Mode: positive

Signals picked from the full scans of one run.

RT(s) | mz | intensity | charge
159 | 246.170 | 4.3e4 | 1
159 | 265.153 | 1.0e4 | -
159 | 273.955 | 6.4e3 | -
159 | 422.779 | 9.5e3 | 2
159 | 350.110 | 9.2e3 | 2
160 | 371.228 | 4.5e4 | 1
160 | 409.182 | 1.0e4 | 1
160 | 449.938 | 7.4e3 | 3
160 | 519.768 | 5.8e3 | 2
160 | 257.975 | 5.4e3 | -
161 | 231.907 | 5.1e3 | -
161 | 245.186 | 9.1e3 | -
161 | 272.186 | 1.6e4 | -
161 | 215.125 | 1.0e4 | -
162 | 147.091 | 1.4e4 | 1
162 | 683.356 | 1.7e4 | 3
162 | 328.222 | 1.2e4 | 1
162 | 330.201 | 5.2e3 | -
162 | 614.796 | 1.3e4 | 2
162 | 407.186 | 6.4e3 | -
164 | 578.803 | 7.2e3 | 2
164 | 619.299 | 9.5e3 | 3
165 | 398.223 | 2.9e4 | 1
165 | 618.557 | 5.6e3 | 2
165 | 456.685 | 5.9e3 | -
165 | 415.253 | 2.9e4 | 1
165 | 538.783 | 1.0e4 | 2
165 | 453.207 | 9.4e3 | 1
165 | 278.116 | 8.1e3 | -
165 | 538.533 | 7.7e3 | 2
166 | 599.389 | 4.3e4 | 1
166 | 300.198 | 1.8e4 | 2
166 | 263.138 | 9.2e3 | -
166 | 343.131 | 8.8e3 | -
166 | 343.127 | 8.7e3 | -
167 | 456.235 | 8.6e3 | 2
167 | 456.486 | 8.4e3 | -
167 | 248.220 | 1.7e4 | 1
167 | 488.614 | 5.7e3 | 3
167 | 441.789 | 7.4e3 | 2
